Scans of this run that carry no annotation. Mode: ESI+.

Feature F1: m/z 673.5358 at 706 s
- Other peaks (below 10%): 395.316	409.328	563.508	564.512	585.484	670.616
- Main peaks (above 10% of base peak): 369.308	673.539

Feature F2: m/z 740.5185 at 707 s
- Other peaks (below 10%): 109.103	339.296	600.504
- Main peaks (above 10% of base peak): 120.966	164.010	265.250	577.519	599.502	603.535	604.537	673.536	674.541	697.478	740.520

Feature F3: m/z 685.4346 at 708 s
- Other peaks (below 10%): 683.427
- Main peaks (above 10% of base peak): 685.435

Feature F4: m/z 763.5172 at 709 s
- Main peaks (above 10% of base peak): 101.072	120.967	164.009	265.253	441.237	603.531	604.541	625.518	626.519	723.492	724.487	760.613	761.625	763.508

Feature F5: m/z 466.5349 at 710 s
- Other peaks (below 10%): 466.461
- Main peaks (above 10% of base peak): 466.535

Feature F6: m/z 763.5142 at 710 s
- Main peaks (above 10% of base peak): 101.072	120.967	164.009	441.240	603.533	604.537	625.514	626.525	699.552	723.492	724.501	759.610	760.618	761.626

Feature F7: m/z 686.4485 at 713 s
- Other peaks (below 10%): 649.424	670.781	671.113	671.461	683.445
- Main peaks (above 10% of base peak): 686.447

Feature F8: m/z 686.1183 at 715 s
- Other peaks (below 10%): 417.250	533.327	683.433
- Main peaks (above 10% of base peak): 671.122	671.451	686.117

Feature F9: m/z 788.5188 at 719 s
- Other peaks (below 10%): 167.981	327.222	441.237	442.241	463.222	506.264	786.477
- Main peaks (above 10% of base peak): 785.628	786.633	788.518

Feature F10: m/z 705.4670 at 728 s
- Other peaks (below 10%): 533.339
- Main peaks (above 10% of base peak): 184.074	690.470	705.460

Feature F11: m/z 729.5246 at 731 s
- Other peaks (below 10%): 146.981	405.298	467.409	489.396	545.452	661.463	686.432	727.471
- Main peaks (above 10% of base peak): 184.073	661.536	662.544	663.545

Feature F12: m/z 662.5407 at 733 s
- Other peaks (below 10%): 95.087	384.324	406.305	433.330	468.415	489.397	517.421
- Main peaks (above 10% of base peak): 383.317	405.295	411.346	439.381	467.411	495.441	662.540

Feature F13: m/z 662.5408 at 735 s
- Other peaks (below 10%): 127.112	405.297	439.380	461.361	467.398	468.414	518.428	523.460
- Main peaks (above 10% of base peak): 383.314	411.351	433.330	495.438	662.540

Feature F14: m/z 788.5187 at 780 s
- Other peaks (below 10%): 167.981	185.990	327.230	441.242
- Main peaks (above 10% of base peak): 506.262	788.518

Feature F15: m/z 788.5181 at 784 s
- Other peaks (below 10%): 167.980	184.076	185.993	226.025	327.230	441.235	442.245	506.263	507.266	601.530	785.516	785.633	786.536
- Main peaks (above 10% of base peak): 788.519

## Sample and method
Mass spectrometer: maXis
Method: maXis Impact, C18 RP-UHPLC, positive mode LC-MS/MS
Run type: blank
Dataset: GFOP - Food - Plate4 fermented
MassIVE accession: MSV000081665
